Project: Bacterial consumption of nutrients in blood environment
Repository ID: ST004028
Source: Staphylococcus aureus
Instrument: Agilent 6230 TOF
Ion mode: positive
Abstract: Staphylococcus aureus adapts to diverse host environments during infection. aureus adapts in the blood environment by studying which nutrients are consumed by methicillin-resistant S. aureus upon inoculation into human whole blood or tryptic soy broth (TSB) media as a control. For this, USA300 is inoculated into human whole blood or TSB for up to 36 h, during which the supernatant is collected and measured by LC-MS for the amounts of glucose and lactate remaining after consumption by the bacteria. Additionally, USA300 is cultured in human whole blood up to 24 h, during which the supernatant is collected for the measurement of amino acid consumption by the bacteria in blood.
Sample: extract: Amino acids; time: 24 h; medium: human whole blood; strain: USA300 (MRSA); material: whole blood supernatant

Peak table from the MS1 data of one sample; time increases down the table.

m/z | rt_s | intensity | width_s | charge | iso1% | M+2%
359.107 | 148 | 7.5e3 | 4 | - | - | -
280.166 | 148 | 7.1e3 | 9 | - | - | -
414.045 | 148 | 6.5e3 | 36 | - | - | -
293.180 | 148 | 6.3e3 | 29 | - | - | -
73.067 | 149 | 2.9e4 | 73 | - | - | -
130.090 | 149 | 2.4e4 | 93 | - | - | -
181.042 | 149 | 1.8e4 | 21 | - | - | -
497.206 | 149 | 1.7e4 | 12 | - | - | -
145.098 | 149 | 1.1e4 | 9 | - | - | -
416.049 | 149 | 1.1e4 | 190 | - | - | -
470.111 | 149 | 8.5e3 | 28 | - | - | -
515.411 | 149 | 8.4e3 | 8 | - | - | -
408.185 | 149 | 8.1e3 | 16 | - | - | -
131.108 | 150 | 2.5e4 | 76 | - | - | -
83.060 | 150 | 2.0e4 | 129 | - | - | -
218.159 | 150 | 1.7e4 | 31 | - | - | -
55.052 | 150 | 1.0e4 | 71 | - | - | -
462.216 | 150 | 9.8e3 | 134 | - | - | -
664.457 | 150 | 9.5e3 | 35 | - | - | -
520.434 | 150 | 9.3e3 | 102 | - | - | -
369.253 | 150 | 9.1e3 | 15 | - | - | -
616.136 | 150 | 8.9e3 | 98 | - | - | -
174.136 | 150 | 7.6e3 | 9 | - | - | -
299.062 | 150 | 6.2e3 | 12 | - | - | -
269.105 | 151 | 3.1e4 | 98 | 1 | 22 | -
116.068 | 151 | 2.8e4 | 50 | - | - | -
597.292 | 151 | 2.6e4 | 11 | 1 | 38 | -
199.182 | 151 | 2.5e4 | 67 | - | - | -
162.144 | 151 | 2.2e4 | 65 | - | - | -
185.095 | 151 | 2.0e4 | 7 | - | - | -
216.197 | 151 | 1.9e4 | 69 | - | - | -
173.070 | 151 | 1.8e4 | 16 | - | - | -
222.104 | 151 | 1.0e4 | 17 | - | - | -
187.046 | 151 | 1.0e4 | 27 | - | - | -
783.497 | 151 | 8.0e3 | 135 | - | - | -
924.015 | 151 | 8.0e3 | 213 | - | - | -
352.121 | 151 | 7.1e3 | 15 | - | - | -
384.351 | 152 | 2.9e4 | 93 | - | - | -
107.104 | 152 | 2.5e4 | 79 | - | - | -
283.286 | 152 | 2.0e4 | 80 | - | - | -
177.148 | 152 | 1.5e4 | 67 | - | - | -
644.559 | 152 | 1.2e4 | 44 | - | - | -
140.074 | 152 | 8.9e3 | 9 | - | - | -
539.337 | 152 | 7.4e3 | 29 | - | - | -
497.300 | 152 | 6.7e3 | 30 | - | - | -
305.165 | 153 | 2.6e4 | 29 | - | - | -
103.089 | 153 | 1.9e4 | 68 | - | - | -
391.288 | 153 | 1.6e4 | 73 | - | - | -
496.307 | 153 | 1.5e4 | 68 | - | - | -
718.352 | 153 | 9.4e3 | 109 | - | - | -
413.325 | 153 | 9.0e3 | 44 | - | - | -
619.273 | 153 | 8.5e3 | 7 | - | - | -
136.121 | 153 | 8.0e3 | 29 | - | - | -
519.347 | 153 | 7.3e3 | 28 | - | - | -
381.202 | 153 | 6.9e3 | 24 | - | - | -
660.313 | 153 | 6.3e3 | 57 | - | - | -
588.480 | 154 | 2.7e4 | 79 | 1 | 47 | -
438.301 | 154 | 2.4e4 | 14 | 1 | 26 | -
349.170 | 154 | 2.1e4 | 8 | - | - | -
279.163 | 154 | 1.5e4 | 83 | - | - | -
340.346 | 154 | 9.6e3 | 78 | - | - | -
206.139 | 154 | 9.4e3 | 53 | - | - | -
70.065 | 154 | 7.1e3 | 82 | - | - | -
571.276 | 155 | 2.5e4 | 13 | 1 | 44 | -
531.391 | 155 | 1.6e4 | 188 | - | - | -
256.267 | 155 | 1.4e4 | 93 | - | - | -
593.262 | 155 | 1.3e4 | 9 | - | - | -
173.124 | 155 | 8.4e3 | 11 | - | - | -
625.212 | 155 | 8.3e3 | 23 | - | - | -
459.322 | 155 | 7.2e3 | 9 | - | - | -
528.311 | 155 | 6.9e3 | 11 | - | - | -
792.605 | 156 | 2.3e4 | 75 | - | - | -
230.118 | 156 | 1.5e4 | 10 | - | - | -
194.061 | 156 | 1.3e4 | 9 | - | - | -
226.181 | 156 | 1.2e4 | 88 | - | - | -
520.336 | 156 | 1.1e4 | 9 | - | - | -
342.334 | 156 | 1.1e4 | 44 | - | - | -
524.281 | 156 | 7.3e3 | 13 | - | - | -
200.102 | 157 | 2.2e4 | 8 | - | - | -
123.094 | 157 | 1.5e4 | 24 | - | - | -
202.087 | 157 | 1.4e4 | 4 | - | - | -
179.159 | 157 | 9.2e3 | 17 | - | - | -
400.135 | 157 | 8.5e3 | 63 | - | - | -
501.376 | 157 | 8.3e3 | 37 | - | - | -
518.348 | 157 | 8.0e3 | 21 | - | - | -
505.323 | 157 | 6.5e3 | 13 | - | - | -
228.200 | 158 | 1.9e4 | 101 | - | - | -
538.342 | 158 | 1.9e4 | 35 | - | - | -
226.121 | 158 | 1.7e4 | 11 | - | - | -
503.307 | 158 | 1.6e4 | 14 | - | - | -
161.134 | 158 | 1.1e4 | 90 | - | - | -
365.163 | 158 | 1.1e4 | 6 | - | - | -
515.417 | 158 | 9.3e3 | 33 | - | - | -
165.145 | 158 | 9.2e3 | 54 | - | - | -
540.226 | 158 | 8.4e3 | 23 | - | - | -
71.050 | 158 | 7.3e3 | 43 | - | - | -
280.265 | 159 | 1.2e4 | 99 | - | - | -
476.315 | 159 | 9.2e3 | 19 | - | - | -
93.091 | 159 | 8.2e3 | 80 | - | - | -
280.165 | 159 | 7.6e3 | 45 | - | - | -
293.181 | 159 | 6.9e3 | 18 | - | - | -
137.054 | 160 | 3.1e4 | 8 | - | - | -
369.254 | 160 | 8.9e3 | 15 | - | - | -
176.143 | 160 | 8.5e3 | 162 | - | - | -
600.472 | 160 | 6.9e3 | 136 | - | - | -
144.117 | 161 | 9.0e3 | 32 | - | - | -
325.324 | 161 | 6.6e3 | 51 | - | - | -
224.001 | 162 | 2.3e4 | 11 | - | - | -
300.273 | 162 | 1.9e4 | 11 | - | - | -
523.052 | 162 | 9.6e3 | 6 | - | - | -
275.074 | 162 | 8.8e3 | 19 | - | - | -
245.120 | 162 | 8.2e3 | 9 | - | - | -
275.126 | 162 | 6.6e3 | 15 | - | - | -
880.284 | 162 | 6.5e3 | 135 | - | - | -
750.302 | 162 | 6.2e3 | 195 | - | - | -
468.381 | 163 | 9.0e3 | 9 | - | - | -
1129.496 | 163 | 8.0e3 | 254 | - | - | -
143.049 | 163 | 7.6e3 | 7 | - | - | -
245.984 | 163 | 7.1e3 | 10 | - | - | -
253.038 | 163 | 6.5e3 | 5 | - | - | -
496.013 | 163 | 6.3e3 | 4 | - | - | -
196.087 | 164 | 2.3e4 | 12 | - | - | -
186.062 | 164 | 1.5e4 | 6 | - | - | -
189.034 | 164 | 1.4e4 | 11 | - | - | -
398.038 | 164 | 1.3e4 | 7 | - | - | -
149.115 | 164 | 1.2e4 | 36 | - | - | -
163.979 | 164 | 1.2e4 | 10 | - | - | -
376.057 | 164 | 1.1e4 | 7 | - | - | -
273.022 | 164 | 1.0e4 | 9 | - | - | -
194.053 | 164 | 9.0e3 | 16 | - | - | -
408.355 | 164 | 8.6e3 | 29 | - | - | -
148.005 | 165 | 2.4e4 | 13 | - | - | -
206.051 | 165 | 2.0e4 | 37 | - | - | -
497.210 | 165 | 1.3e4 | 22 | - | - | -
392.981 | 165 | 1.1e4 | 10 | - | - | -
371.000 | 165 | 1.0e4 | 9 | - | - | -
195.119 | 165 | 9.6e3 | 13 | - | - | -
537.538 | 166 | 3.5e4 | 106 | 1 | 40 | -
474.110 | 166 | 7.6e3 | 181 | - | - | -
406.379 | 166 | 6.5e3 | 7 | - | - | -
579.355 | 166 | 6.5e3 | 24 | - | - | -
486.292 | 167 | 6.6e3 | 12 | - | - | -
470.118 | 167 | 6.4e3 | 7 | - | - | -
636.426 | 167 | 6.4e3 | 79 | - | - | -
464.321 | 168 | 2.3e4 | 10 | - | - | -
476.300 | 168 | 1.4e4 | 9 | - | - | -
365.943 | 168 | 1.4e4 | 15 | - | - | -
439.385 | 168 | 8.1e3 | 190 | - | - | -
181.106 | 169 | 2.0e4 | 15 | - | - | -
295.210 | 169 | 8.9e3 | 37 | - | - | -
528.414 | 169 | 8.8e3 | 195 | - | - | -
115.088 | 169 | 8.4e3 | 63 | - | - | -
441.240 | 169 | 8.3e3 | 25 | - | - | -
542.227 | 169 | 6.8e3 | 17 | - | - | -
344.232 | 170 | 1.5e4 | 165 | - | - | -
174.146 | 170 | 8.1e3 | 36 | - | - | -
452.390 | 170 | 7.3e3 | 17 | - | - | -
144.050 | 171 | 2.1e4 | 11 | - | - | -
393.215 | 171 | 1.2e4 | 19 | - | - | -
881.278 | 171 | 1.1e4 | 137 | - | - | -
200.073 | 171 | 1.0e4 | 14 | - | - | -
173.124 | 171 | 9.1e3 | 5 | - | - | -
213.130 | 171 | 9.0e3 | 8 | - | - | -
596.275 | 171 | 7.6e3 | 42 | - | - | -
438.382 | 172 | 2.8e4 | 187 | - | - | -
336.321 | 172 | 1.2e4 | 185 | - | - | -
260.170 | 172 | 7.5e3 | 54 | - | - | -
246.224 | 172 | 6.7e3 | 7 | - | - | -
462.302 | 172 | 6.2e3 | 50 | - | - | -
578.390 | 173 | 1.0e4 | 182 | - | - | -
490.228 | 173 | 9.9e3 | 57 | - | - | -
460.300 | 173 | 9.5e3 | 7 | - | - | -
470.110 | 173 | 6.7e3 | 58 | - | - | -
561.399 | 173 | 6.3e3 | 53 | - | - | -
440.243 | 174 | 2.4e4 | 151 | - | - | -
142.099 | 174 | 1.3e4 | 15 | - | - | -
385.348 | 174 | 1.0e4 | 74 | - | - | -
229.130 | 174 | 9.4e3 | 12 | - | - | -
528.310 | 174 | 9.2e3 | 13 | - | - | -
195.122 | 174 | 8.0e3 | 12 | - | - | -
341.252 | 174 | 6.5e3 | 5 | - | - | -
526.291 | 175 | 2.7e4 | 13 | 1 | 32 | -
297.290 | 175 | 9.9e3 | 78 | - | - | -
1008.494 | 175 | 7.1e3 | 213 | - | - | -
151.110 | 175 | 6.3e3 | 15 | - | - | -
74.061 | 176 | 2.8e4 | 77 | - | - | -
501.199 | 176 | 1.3e4 | 16 | - | - | -
230.119 | 176 | 1.2e4 | 10 | - | - | -
540.324 | 176 | 1.2e4 | 141 | - | - | -
472.344 | 176 | 9.8e3 | 87 | - | - | -
666.688 | 176 | 8.9e3 | 98 | - | - | -
524.382 | 176 | 8.7e3 | 62 | - | - | -
581.346 | 176 | 7.8e3 | 12 | - | - | -
125.086 | 176 | 6.3e3 | 48 | - | - | -
736.543 | 177 | 3.3e4 | 134 | 1 | 54 | 18
181.103 | 177 | 2.3e4 | 13 | - | - | -
284.297 | 177 | 1.4e4 | 93 | - | - | -
882.367 | 177 | 7.1e3 | 46 | - | - | -
422.231 | 178 | 2.2e4 | 152 | 1 | 37 | -
524.278 | 178 | 1.4e4 | 11 | - | - | -
517.370 | 178 | 9.2e3 | 181 | - | - | -
369.246 | 178 | 8.9e3 | 8 | - | - | -
548.265 | 178 | 8.7e3 | 9 | - | - | -
504.312 | 179 | 3.3e4 | 12 | 1 | 29 | -
547.254 | 179 | 2.6e4 | 14 | - | - | -
305.164 | 179 | 1.9e4 | 35 | - | - | -
580.321 | 179 | 9.9e3 | 185 | - | - | -
523.189 | 179 | 8.4e3 | 17 | - | - | -
397.224 | 179 | 7.9e3 | 7 | - | - | -
144.117 | 179 | 7.6e3 | 29 | - | - | -
589.466 | 180 | 1.1e4 | 78 | - | - | -
391.212 | 180 | 1.1e4 | 20 | - | - | -
575.416 | 180 | 1.1e4 | 273 | - | - | -
448.259 | 181 | 1.8e4 | 592 | - | - | -
520.334 | 181 | 1.1e4 | 11 | - | - | -
244.190 | 181 | 9.2e3 | 9 | - | - | -
295.289 | 181 | 9.2e3 | 92 | - | - | -
339.202 | 181 | 7.6e3 | 7 | - | - | -
230.181 | 181 | 7.6e3 | 8 | - | - | -
238.094 | 181 | 6.5e3 | 6 | - | - | -
295.206 | 182 | 9.9e3 | 13 | - | - | -
501.376 | 182 | 9.5e3 | 127 | - | - | -
539.346 | 182 | 8.1e3 | 25 | - | - | -
452.377 | 182 | 7.2e3 | 7 | - | - | -
425.360 | 182 | 7.1e3 | 9 | - | - | -
518.265 | 182 | 6.2e3 | 12 | - | - | -
243.117 | 183 | 1.6e4 | 7 | - | - | -
365.110 | 183 | 8.6e3 | 11 | - | - | -
212.150 | 183 | 6.7e3 | 22 | - | - | -
206.097 | 184 | 1.2e4 | 28 | - | - | -
265.099 | 184 | 9.8e3 | 6 | - | - | -
450.412 | 184 | 8.7e3 | 92 | - | - | -
200.071 | 184 | 7.4e3 | 26 | - | - | -
355.222 | 184 | 6.4e3 | 11 | - | - | -
355.140 | 185 | 1.5e4 | 11 | - | - | -
195.121 | 185 | 8.4e3 | 16 | - | - | -
377.189 | 186 | 9.1e3 | 19 | - | - | -
379.127 | 186 | 6.9e3 | 8 | - | - | -
455.123 | 186 | 6.6e3 | 9 | - | - | -
500.280 | 187 | 1.9e4 | 13 | - | - | -
499.084 | 187 | 1.3e4 | 13 | - | - | -
377.183 | 187 | 9.7e3 | 10 | - | - | -
518.351 | 187 | 7.9e3 | 59 | - | - | -
178.057 | 188 | 2.3e4 | 34 | - | - | -
300.287 | 188 | 1.1e4 | 107 | - | - | -
289.150 | 188 | 9.3e3 | 10 | - | - | -
468.381 | 188 | 9.2e3 | 13 | - | - | -
260.166 | 188 | 6.6e3 | 10 | - | - | -
259.110 | 189 | 2.2e4 | 19 | - | - | -
388.260 | 189 | 1.1e4 | 44 | - | - | -
427.217 | 189 | 8.4e3 | 59 | - | - | -
151.106 | 189 | 8.0e3 | 8 | - | - | -
542.231 | 189 | 7.4e3 | 47 | - | - | -
459.323 | 189 | 6.4e3 | 17 | - | - | -
476.289 | 190 | 2.9e4 | 6 | - | - | -
237.092 | 190 | 1.8e4 | 26 | - | - | -
437.251 | 190 | 9.9e3 | 10 | - | - | -
580.326 | 190 | 8.1e3 | 21 | - | - | -
432.287 | 191 | 9.3e3 | 50 | - | - | -
136.122 | 191 | 7.7e3 | 8 | - | - | -
483.280 | 192 | 1.4e4 | 114 | - | - | -
408.345 | 192 | 8.4e3 | 8 | - | - | -
189.206 | 192 | 7.5e3 | 130 | - | - | -
441.254 | 192 | 7.0e3 | 14 | - | - | -
426.216 | 193 | 2.4e4 | 171 | - | - | -
457.351 | 193 | 1.5e4 | 175 | - | - | -
458.864 | 193 | 8.2e3 | 55 | - | - | -
262.184 | 194 | 2.6e4 | 568 | - | - | -
380.340 | 194 | 1.5e4 | 189 | - | - | -
556.280 | 194 | 1.1e4 | 184 | - | - | -
319.241 | 194 | 8.8e3 | 80 | - | - | -
619.439 | 194 | 8.1e3 | 182 | - | - | -
415.301 | 194 | 6.8e3 | 58 | - | - | -
502.378 | 194 | 6.6e3 | 51 | - | - | -
188.080 | 194 | 6.5e3 | 10 | - | - | -
496.821 | 194 | 6.2e3 | 21 | - | - | -
133.130 | 195 | 2.3e4 | 48 | - | - | -
485.266 | 195 | 1.8e4 | 197 | - | - | -
365.166 | 195 | 1.0e4 | 10 | - | - | -
480.846 | 196 | 8.1e3 | 57 | - | - | -
125.085 | 196 | 8.1e3 | 24 | - | - | -
193.155 | 196 | 6.5e3 | 9 | - | - | -
172.189 | 197 | 1.9e4 | 137 | - | - | -
360.888 | 197 | 1.2e4 | 65 | - | - | -
136.126 | 197 | 9.2e3 | 11 | - | - | -
381.238 | 197 | 8.1e3 | 7 | - | - | -
240.928 | 197 | 7.8e3 | 63 | - | - | -
625.345 | 197 | 6.4e3 | 146 | - | - | -
487.363 | 198 | 2.4e4 | 194 | - | - | -
157.135 | 198 | 8.5e3 | 39 | - | - | -
197.153 | 198 | 8.2e3 | 53 | - | - | -
406.385 | 198 | 7.5e3 | 33 | - | - | -
459.325 | 198 | 6.6e3 | 6 | - | - | -
380.260 | 199 | 3.3e4 | 11 | - | - | -
244.193 | 199 | 1.0e4 | 69 | - | - | -
230.183 | 199 | 8.7e3 | 7 | - | - | -
548.260 | 199 | 8.0e3 | 13 | - | - | -
256.902 | 199 | 6.2e3 | 56 | - | - | -
406.332 | 200 | 1.1e4 | 24 | - | - | -
223.094 | 200 | 8.6e3 | 9 | - | - | -
523.189 | 200 | 8.0e3 | 22 | - | - | -
525.272 | 201 | 3.5e4 | 16 | - | - | -
248.142 | 201 | 1.0e4 | 15 | - | - | -
528.408 | 201 | 6.9e3 | 6 | - | - | -
547.254 | 202 | 2.7e4 | 15 | - | - | -
57.069 | 202 | 9.9e3 | 145 | - | - | -
365.159 | 202 | 9.6e3 | 9 | - | - | -
223.147 | 202 | 9.5e3 | 10 | - | - | -
208.122 | 202 | 7.7e3 | 11 | - | - | -
672.202 | 202 | 6.5e3 | 49 | - | - | -
339.205 | 203 | 8.0e3 | 92 | - | - | -
1001.372 | 203 | 7.3e3 | 228 | - | - | -
515.409 | 203 | 6.9e3 | 5 | - | - | -
667.215 | 203 | 6.5e3 | 11 | - | - | -
838.350 | 204 | 8.0e3 | 209 | - | - | -
212.153 | 204 | 6.6e3 | 21 | - | - | -
245.101 | 205 | 2.4e4 | 10 | - | - | -
318.193 | 205 | 2.3e4 | 9 | - | - | -
265.102 | 205 | 1.0e4 | 8 | - | - | -
374.257 | 205 | 7.9e3 | 9 | - | - | -
308.112 | 205 | 6.7e3 | 4 | - | - | -
267.084 | 206 | 2.0e4 | 12 | - | - | -
140.022 | 206 | 7.4e3 | 20 | - | - | -
296.149 | 206 | 7.3e3 | 13 | - | - | -
441.244 | 206 | 6.9e3 | 5 | - | - | -
388.258 | 206 | 6.5e3 | 10 | - | - | -
449.196 | 206 | 6.4e3 | 9 | - | - | -
382.274 | 207 | 8.4e3 | 12 | - | - | -
1089.422 | 207 | 6.5e3 | 148 | - | - | -
705.274 | 207 | 6.2e3 | 86 | - | - | -
243.115 | 208 | 1.5e4 | 9 | - | - | -
202.095 | 208 | 1.0e4 | 33 | - | - | -
540.444 | 208 | 7.8e3 | 151 | - | - | -
244.194 | 208 | 7.3e3 | 16 | - | - | -
197.155 | 209 | 8.9e3 | 10 | - | - | -
174.148 | 209 | 8.5e3 | 40 | - | - | -
319.234 | 210 | 1.0e4 | 5 | - | - | -
450.330 | 210 | 8.2e3 | 17 | - | - | -
882.355 | 210 | 7.3e3 | 26 | - | - | -
546.404 | 210 | 7.2e3 | 180 | - | - | -
385.296 | 211 | 1.6e4 | 65 | - | - | -
499.084 | 211 | 1.5e4 | 15 | - | - | -
355.139 | 211 | 1.4e4 | 8 | - | - | -
473.348 | 211 | 1.3e4 | 197 | - | - | -
165.114 | 211 | 1.3e4 | 15 | - | - | -
103.090 | 211 | 1.3e4 | 67 | - | - | -
408.345 | 211 | 9.2e3 | 13 | - | - | -
379.128 | 211 | 6.4e3 | 11 | - | - | -
385.161 | 212 | 1.2e4 | 101 | - | - | -
386.175 | 212 | 1.0e4 | 22 | - | - | -
925.398 | 212 | 9.1e3 | 221 | - | - | -
825.567 | 212 | 7.2e3 | 8 | - | - | -
330.211 | 213 | 1.3e4 | 78 | - | - | -
135.119 | 213 | 1.2e4 | 102 | - | - | -
458.373 | 213 | 9.5e3 | 18 | - | - | -
264.194 | 213 | 7.3e3 | 54 | - | - | -
305.168 | 214 | 1.6e4 | 5 | - | - | -
437.249 | 214 | 1.1e4 | 18 | - | - | -
408.180 | 214 | 7.7e3 | 20 | - | - | -
849.562 | 214 | 6.5e3 | 8 | - | - | -
349.165 | 215 | 1.1e4 | 29 | - | - | -
481.273 | 215 | 9.8e3 | 19 | - | - | -
488.363 | 215 | 9.0e3 | 128 | - | - | -
485.071 | 215 | 7.2e3 | 12 | - | - | -
355.132 | 216 | 1.5e4 | 5 | - | - | -
749.297 | 216 | 1.3e4 | 203 | - | - | -
395.360 | 216 | 1.1e4 | 190 | - | - | -
478.301 | 216 | 7.8e3 | 5 | - | - | -
125.076 | 217 | 9.9e3 | 16 | - | - | -
452.384 | 217 | 7.4e3 | 17 | - | - | -
136.125 | 218 | 9.4e3 | 36 | - | - | -
331.212 | 218 | 7.3e3 | 52 | - | - | -
458.375 | 219 | 1.2e4 | 82 | - | - | -
541.242 | 219 | 1.2e4 | 194 | - | - | -
185.157 | 219 | 1.1e4 | 15 | - | - | -
468.391 | 219 | 1.0e4 | 126 | - | - | -
174.085 | 219 | 8.8e3 | 63 | - | - | -
305.167 | 220 | 1.6e4 | 83 | - | - | -
319.239 | 220 | 1.1e4 | 17 | - | - | -
140.030 | 220 | 8.6e3 | 44 | - | - | -
169.099 | 220 | 7.0e3 | 13 | - | - | -
881.364 | 221 | 1.3e4 | 128 | - | - | -
281.955 | 221 | 7.3e3 | 41 | - | - | -
194.051 | 222 | 2.9e4 | 15 | - | - | -
235.146 | 222 | 1.1e4 | 96 | - | - | -
664.457 | 222 | 9.2e3 | 155 | - | - | -
356.290 | 222 | 8.8e3 | 43 | - | - | -
365.171 | 222 | 8.1e3 | 6 | - | - | -
415.305 | 222 | 6.6e3 | 8 | - | - | -
350.329 | 223 | 2.5e4 | 182 | - | - | -
429.324 | 223 | 2.0e4 | 182 | - | - | -
355.126 | 223 | 1.5e4 | 55 | - | - | -
99.091 | 223 | 1.3e4 | 132 | - | - | -
587.550 | 223 | 1.1e4 | 106 | - | - | -
262.910 | 223 | 8.6e3 | 66 | - | - | -
188.078 | 223 | 7.4e3 | 27 | - | - | -
571.461 | 223 | 6.4e3 | 160 | - | - | -
399.127 | 224 | 3.5e4 | 197 | - | - | -
165.110 | 224 | 1.3e4 | 14 | - | - | -
341.266 | 224 | 1.1e4 | 59 | - | - | -
